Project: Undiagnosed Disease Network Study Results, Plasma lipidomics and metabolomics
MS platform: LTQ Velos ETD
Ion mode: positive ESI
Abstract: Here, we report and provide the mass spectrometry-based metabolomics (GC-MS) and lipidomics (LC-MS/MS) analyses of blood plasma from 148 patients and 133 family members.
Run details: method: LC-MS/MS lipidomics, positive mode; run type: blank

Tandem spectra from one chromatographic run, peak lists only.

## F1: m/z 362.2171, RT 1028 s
345.2381 (1.000)
344.2574 (0.421)
99.0635 (0.279)
157.0828 (0.160)
326.9886 (0.146)
113.1242 (0.128)
302.1149 (0.126)
115.1152 (0.093)
304.2445 (0.093)
101.1236 (0.081)
141.1727 (0.070)
318.2837 (0.066)
132.1400 (0.063)
123.1139 (0.056)
215.1385 (0.052)
171.0794 (0.051)
230.2789 (0.049)
199.1876 (0.048)
181.1858 (0.047)
285.1192 (0.047)
169.0974 (0.043)
125.1122 (0.040)
299.2607 (0.039)
232.2456 (0.038)
271.3008 (0.037)
320.1837 (0.033)
343.2088 (0.033)
319.2593 (0.032)

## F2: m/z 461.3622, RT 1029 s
289.0753 (1.000)
303.1204 (0.920)
141.0834 (0.645)
155.1291 (0.621)
99.0796 (0.354)
443.2914 (0.328)
85.0796 (0.319)
307.1906 (0.249)
321.1419 (0.225)
444.2427 (0.152)
149.0103 (0.097)
401.3074 (0.093)
113.1485 (0.085)
302.2292 (0.058)
426.3038 (0.055)
425.4402 (0.054)
403.1302 (0.044)
123.0594 (0.041)
373.0186 (0.041)
329.1932 (0.036)
255.0636 (0.030)
415.2542 (0.029)
419.2459 (0.028)
452.7256 (0.027)
405.2295 (0.024)
387.2467 (0.024)
167.0658 (0.022)
416.6726 (0.022)

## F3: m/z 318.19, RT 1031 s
301.1498 (1.000)
157.0228 (0.340)
99.0315 (0.210)
97.0428 (0.166)
283.1678 (0.116)
169.1318 (0.102)
109.0468 (0.076)
113.1008 (0.072)
115.0712 (0.067)
123.0685 (0.067)
125.0227 (0.065)
101.0596 (0.064)
243.1527 (0.063)
111.1197 (0.061)
95.0736 (0.053)
141.0982 (0.052)
127.1563 (0.043)
165.1581 (0.040)
241.1501 (0.039)
258.0756 (0.039)
183.1366 (0.035)
255.0459 (0.034)
203.0552 (0.032)
167.0841 (0.027)
171.0881 (0.027)
143.0991 (0.023)
257.1039 (0.022)
273.2310 (0.021)

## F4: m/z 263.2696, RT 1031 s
132.1384 (1.000)
104.9923 (0.062)
245.1535 (0.041)
245.2263 (0.029)
217.1598 (0.025)
203.1059 (0.021)
245.1165 (0.021)
146.1543 (0.020)
137.0964 (0.020)

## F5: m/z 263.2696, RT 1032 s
132.1110 (1.000)
245.1834 (0.168)

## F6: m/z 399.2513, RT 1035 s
299.1741 (1.000)
199.0723 (0.156)
381.2990 (0.068)
299.8262 (0.028)
255.1691 (0.025)

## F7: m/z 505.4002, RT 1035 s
487.3484 (1.000)
488.2871 (0.299)
445.2633 (0.269)
469.4011 (0.133)
447.2064 (0.130)
417.2459 (0.115)
461.1432 (0.094)
459.3004 (0.090)
496.7865 (0.079)
405.3302 (0.074)
470.3228 (0.072)
375.2943 (0.063)
391.2110 (0.058)
221.1305 (0.049)
446.3852 (0.047)
443.3916 (0.044)
431.4384 (0.043)
497.4461 (0.043)
457.2166 (0.041)
429.3550 (0.040)
293.1061 (0.040)
289.1146 (0.039)
419.1677 (0.038)
444.3066 (0.038)
384.4132 (0.038)
433.2179 (0.037)
347.2452 (0.037)
291.2366 (0.037)

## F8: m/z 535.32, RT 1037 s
517.3917 (1.000)
475.2861 (0.395)
477.1719 (0.315)
518.2994 (0.268)
405.2094 (0.200)
447.2005 (0.188)
489.2903 (0.138)
499.3645 (0.119)
527.1285 (0.116)
500.2690 (0.098)
421.2080 (0.098)
461.3477 (0.086)
403.2040 (0.079)
473.3414 (0.078)
491.2798 (0.074)
335.2364 (0.073)
321.2283 (0.071)
347.2600 (0.070)
516.4432 (0.070)
431.3422 (0.065)
435.3789 (0.064)
363.2459 (0.062)
391.1490 (0.060)
343.1801 (0.060)
417.8670 (0.059)
493.1628 (0.059)
362.2003 (0.058)
415.2943 (0.056)

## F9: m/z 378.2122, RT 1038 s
360.2603 (1.000)
361.1899 (0.958)
115.0331 (0.536)
157.0647 (0.442)
97.0739 (0.372)
99.0790 (0.368)
113.0696 (0.282)
318.1674 (0.228)
111.1442 (0.215)
141.1666 (0.210)
343.2889 (0.173)
191.2103 (0.123)
101.1108 (0.120)
123.1230 (0.114)
95.1220 (0.113)
231.1479 (0.108)
342.3257 (0.100)
355.8766 (0.093)
93.0312 (0.091)
137.1190 (0.089)
142.1115 (0.078)
332.3824 (0.076)
369.8590 (0.069)
206.2198 (0.060)
180.0381 (0.058)
167.1767 (0.058)
290.2174 (0.058)
159.1264 (0.056)

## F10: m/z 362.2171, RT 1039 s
345.1956 (1.000)
344.2612 (0.334)
99.0324 (0.155)
113.0894 (0.140)
302.1796 (0.123)
157.1838 (0.123)
115.1175 (0.104)
111.1234 (0.086)
101.1223 (0.079)
123.0448 (0.072)
327.2205 (0.070)
141.1378 (0.054)
295.3189 (0.051)
317.2104 (0.049)
334.2452 (0.048)
139.0709 (0.046)
181.0940 (0.035)
287.2176 (0.034)
169.2087 (0.034)
260.2245 (0.033)
259.2212 (0.032)
171.1756 (0.031)
238.2129 (0.030)
303.1707 (0.029)
275.3057 (0.028)
135.1012 (0.027)
159.0172 (0.027)
304.2881 (0.025)

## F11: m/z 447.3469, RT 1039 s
290.1333 (1.000)
141.0871 (0.907)
289.1330 (0.638)
142.1311 (0.457)
85.0570 (0.312)
308.2410 (0.295)
431.2267 (0.262)
99.0566 (0.252)
307.2164 (0.173)
430.3948 (0.167)
413.2845 (0.107)
318.2380 (0.085)
149.1021 (0.075)
169.1450 (0.061)
371.3044 (0.055)
157.1005 (0.050)
403.4356 (0.048)
115.0889 (0.043)
113.0933 (0.037)
150.1444 (0.036)
385.2079 (0.035)
125.1296 (0.032)
388.1986 (0.031)
439.7283 (0.031)
123.0945 (0.028)
97.0872 (0.028)
101.1114 (0.026)
171.1915 (0.024)

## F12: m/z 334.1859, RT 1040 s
317.1891 (1.000)
316.2931 (0.730)
97.0715 (0.370)
101.1401 (0.351)
171.0800 (0.336)
115.0879 (0.309)
274.1913 (0.249)
169.1875 (0.248)
113.1155 (0.213)
149.1531 (0.211)
167.0966 (0.210)
99.0866 (0.206)
299.2726 (0.200)
276.1440 (0.163)
215.1637 (0.160)
111.0351 (0.129)
204.1351 (0.127)
187.2253 (0.092)
139.1190 (0.090)
275.1054 (0.089)
306.2922 (0.088)
141.1613 (0.077)
127.1548 (0.072)
206.1554 (0.072)
259.1927 (0.066)
288.2855 (0.064)
246.2809 (0.064)
246.9728 (0.060)

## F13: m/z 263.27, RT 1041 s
132.1384 (1.000)
104.9922 (0.063)
245.1537 (0.040)
123.0804 (0.023)
245.1167 (0.022)
245.2272 (0.022)
146.1538 (0.021)

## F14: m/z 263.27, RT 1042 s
132.1001 (1.000)
245.1378 (0.189)
146.1705 (0.024)
203.1132 (0.024)

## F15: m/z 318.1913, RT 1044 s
301.1186 (1.000)
157.1650 (0.325)
99.0255 (0.194)
300.2924 (0.166)
283.1677 (0.098)
169.1027 (0.090)
113.0803 (0.089)
115.1234 (0.070)
243.1091 (0.054)
155.0229 (0.052)
101.0616 (0.050)
125.1418 (0.049)
95.1212 (0.047)
141.1541 (0.042)
123.0614 (0.041)
111.1105 (0.039)
127.0809 (0.037)
183.1803 (0.035)
143.1321 (0.033)
203.0505 (0.029)
137.1476 (0.028)
273.1926 (0.028)
241.2197 (0.028)
171.1265 (0.022)
165.1968 (0.021)
199.1054 (0.021)
258.1671 (0.020)
299.2830 (0.020)

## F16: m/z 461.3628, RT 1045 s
289.1661 (1.000)
303.1751 (0.896)
141.0931 (0.859)
155.1167 (0.725)
443.3083 (0.538)
99.0733 (0.434)
307.2514 (0.357)
85.1224 (0.357)
321.2277 (0.297)
444.2689 (0.296)
149.0018 (0.172)
405.2963 (0.091)
403.2436 (0.087)
401.3700 (0.082)
113.1508 (0.079)
425.2842 (0.078)
83.1150 (0.059)
373.4041 (0.052)
452.8606 (0.050)
255.1908 (0.049)
426.3464 (0.048)
301.3339 (0.048)
286.9035 (0.043)
415.4451 (0.042)
123.1110 (0.041)
387.2729 (0.037)
417.4054 (0.037)
434.4902 (0.036)

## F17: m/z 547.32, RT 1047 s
529.3777 (1.000)
530.3051 (0.483)
489.2925 (0.244)
487.2030 (0.223)
417.3077 (0.203)
511.5164 (0.117)
459.2729 (0.116)
503.0788 (0.111)
485.4330 (0.096)
512.4407 (0.086)
538.3091 (0.069)
538.9167 (0.065)
379.3079 (0.064)
530.9377 (0.062)
361.2337 (0.061)
510.7243 (0.061)
431.3552 (0.060)
447.2621 (0.059)
373.2333 (0.052)
501.3920 (0.050)
285.2400 (0.048)
357.3491 (0.048)
289.2090 (0.047)
343.2561 (0.044)
341.1350 (0.043)
345.9150 (0.042)
427.2752 (0.038)
377.3362 (0.037)

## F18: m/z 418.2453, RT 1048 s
401.3282 (1.000)
275.1287 (0.622)
402.3172 (0.223)
293.0455 (0.198)
363.1757 (0.184)
149.0761 (0.155)
361.1151 (0.150)
359.1739 (0.149)
85.1098 (0.126)
383.3461 (0.122)
289.0891 (0.121)
331.3064 (0.111)
375.3296 (0.105)
373.2442 (0.099)
345.2198 (0.081)
261.1611 (0.080)
400.4159 (0.077)
319.2558 (0.073)
123.1383 (0.070)
377.2663 (0.059)
384.2543 (0.057)
279.2235 (0.056)
195.2196 (0.054)
307.0445 (0.054)
271.2531 (0.050)
342.2128 (0.049)
347.3044 (0.046)
249.3045 (0.045)

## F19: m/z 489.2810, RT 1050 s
471.3369 (1.000)
480.7661 (0.618)
472.2868 (0.530)
377.1267 (0.257)
431.4262 (0.221)
401.2626 (0.203)
429.1947 (0.190)
359.2893 (0.137)
317.1140 (0.129)
328.2788 (0.122)
481.3974 (0.121)
453.3498 (0.118)
470.6668 (0.102)
454.3217 (0.101)
433.0672 (0.097)
443.3738 (0.087)
387.2389 (0.087)
445.2908 (0.086)
327.2507 (0.085)
430.6543 (0.080)
341.3711 (0.074)
369.1596 (0.072)
426.2824 (0.070)
349.2609 (0.065)
255.2518 (0.063)
371.2009 (0.062)
297.0278 (0.061)
335.1349 (0.059)

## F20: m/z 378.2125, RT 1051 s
361.2728 (1.000)
360.2399 (0.982)
99.0133 (0.710)
115.0963 (0.507)
97.0875 (0.469)
111.1362 (0.448)
112.9620 (0.354)
157.1408 (0.287)
141.1395 (0.269)
343.0977 (0.222)
248.1620 (0.219)
101.0669 (0.199)
171.1458 (0.180)
123.0955 (0.178)
320.2991 (0.147)
318.2098 (0.130)
319.1903 (0.117)
227.2215 (0.108)
290.2858 (0.105)
159.1511 (0.104)
85.1212 (0.101)
333.3375 (0.101)
301.2143 (0.097)
311.1915 (0.093)
155.0900 (0.083)
363.2041 (0.075)
291.2305 (0.071)
120.1190 (0.071)

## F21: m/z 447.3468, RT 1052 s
290.1369 (1.000)
141.0804 (0.871)
289.1710 (0.587)
142.0916 (0.426)
447.3494 (0.344)
431.2726 (0.317)
85.0904 (0.305)
308.1660 (0.276)
99.0831 (0.231)
307.1696 (0.165)
430.2605 (0.122)
318.2623 (0.095)
149.0645 (0.076)
413.3047 (0.070)
169.1118 (0.056)
157.0179 (0.051)
288.3091 (0.046)
115.1169 (0.037)
123.0426 (0.037)
113.0997 (0.036)
412.6927 (0.036)
371.2408 (0.030)
111.1344 (0.029)
97.1214 (0.029)
101.0781 (0.028)
150.0751 (0.026)
109.1241 (0.024)
403.2417 (0.023)

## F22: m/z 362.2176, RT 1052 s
345.2030 (1.000)
344.2694 (0.272)
99.0841 (0.189)
113.1545 (0.147)
101.0718 (0.128)
327.1328 (0.125)
157.1532 (0.085)
232.2609 (0.071)
123.1444 (0.070)
115.1337 (0.070)
302.3253 (0.066)
141.0630 (0.064)
181.2121 (0.054)
109.1200 (0.053)
139.1838 (0.046)
326.2670 (0.045)
111.1300 (0.040)
215.2504 (0.038)
169.1294 (0.031)
125.0742 (0.028)
299.2398 (0.027)
287.0883 (0.026)
317.2555 (0.025)
93.1315 (0.025)
318.3192 (0.025)
316.2832 (0.024)
285.1476 (0.023)
295.3358 (0.023)

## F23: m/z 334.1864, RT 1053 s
317.2622 (1.000)
316.1711 (0.756)
113.1428 (0.336)
215.2023 (0.331)
171.1156 (0.312)
97.1122 (0.268)
169.1458 (0.213)
99.0722 (0.165)
299.2444 (0.160)
157.0648 (0.145)
149.1390 (0.131)
167.0710 (0.129)
110.9782 (0.127)
123.1083 (0.125)
141.1293 (0.108)
243.1875 (0.105)
139.1400 (0.104)
137.1737 (0.097)
131.1404 (0.094)
274.2242 (0.094)
240.8846 (0.088)
298.1517 (0.078)
195.1379 (0.077)
203.0705 (0.070)
180.1831 (0.069)
95.0862 (0.065)
271.0837 (0.063)
204.1927 (0.061)

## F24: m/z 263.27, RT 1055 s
132.1384 (1.000)
104.9922 (0.070)
245.1536 (0.040)
245.1174 (0.024)
123.0804 (0.022)
245.2259 (0.021)

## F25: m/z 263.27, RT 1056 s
132.1379 (1.000)
245.1916 (0.168)
205.2020 (0.028)
146.1301 (0.025)
217.2185 (0.021)

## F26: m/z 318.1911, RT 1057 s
301.1556 (1.000)
157.0448 (0.350)
99.0612 (0.164)
97.0596 (0.109)
169.0729 (0.096)
283.1229 (0.086)
113.0939 (0.075)
115.1216 (0.064)
243.1892 (0.053)
127.0762 (0.048)
101.1290 (0.047)
109.1127 (0.042)
95.0762 (0.041)
123.1345 (0.040)
203.0616 (0.037)
241.1674 (0.035)
183.1265 (0.035)
111.0659 (0.034)
125.1283 (0.034)
155.1895 (0.032)
141.0955 (0.030)
171.0872 (0.027)
187.1160 (0.026)
143.0968 (0.026)
165.0753 (0.023)
273.1751 (0.021)
255.1610 (0.020)

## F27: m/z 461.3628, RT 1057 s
461.3666 (1.000)
289.0948 (0.872)
303.0945 (0.751)
141.0951 (0.630)
155.0994 (0.540)
443.3370 (0.409)
99.1046 (0.352)
85.0913 (0.293)
444.3725 (0.292)
307.1640 (0.269)
321.2915 (0.143)
401.2157 (0.093)
149.0211 (0.080)
373.3822 (0.071)
403.2745 (0.070)
417.3611 (0.056)
425.4332 (0.050)
415.3095 (0.046)
426.2941 (0.046)
255.1718 (0.045)
83.0329 (0.039)
433.4982 (0.038)
405.3385 (0.036)
384.2310 (0.033)
347.3614 (0.029)
379.0877 (0.028)
345.2201 (0.026)
329.2964 (0.023)

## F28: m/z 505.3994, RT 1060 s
487.3612 (1.000)
488.2680 (0.468)
447.3735 (0.231)
445.1775 (0.210)
469.2120 (0.136)
417.1459 (0.135)
470.2555 (0.134)
375.3184 (0.120)
459.4225 (0.119)
496.8429 (0.104)
443.4496 (0.091)
391.3527 (0.081)
446.4048 (0.079)
429.3684 (0.074)
460.5123 (0.074)
405.3478 (0.064)
461.4196 (0.063)
403.2859 (0.060)
293.2770 (0.060)
385.1929 (0.060)
431.1093 (0.058)
271.1605 (0.056)
422.9191 (0.053)
401.2625 (0.051)
237.1521 (0.050)
486.1873 (0.050)
428.3193 (0.049)
249.2894 (0.048)

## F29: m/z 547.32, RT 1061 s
529.3114 (1.000)
530.3381 (0.555)
417.2042 (0.328)
487.2860 (0.267)
538.6013 (0.168)
459.1522 (0.163)
503.1845 (0.139)
489.2677 (0.134)
512.3793 (0.123)
511.3111 (0.116)
379.2179 (0.107)
359.2295 (0.076)
361.1723 (0.072)
415.2077 (0.062)
485.3813 (0.057)
519.2327 (0.055)
309.3046 (0.051)
357.3094 (0.051)
333.2656 (0.050)
373.1954 (0.047)
473.2534 (0.046)
303.2810 (0.046)
289.1301 (0.045)
403.2282 (0.044)
501.4583 (0.043)
197.0806 (0.043)
341.3197 (0.042)
471.2653 (0.042)

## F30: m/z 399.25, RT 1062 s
299.1549 (1.000)
199.0518 (0.141)
381.2957 (0.072)
353.2643 (0.021)
255.2543 (0.020)
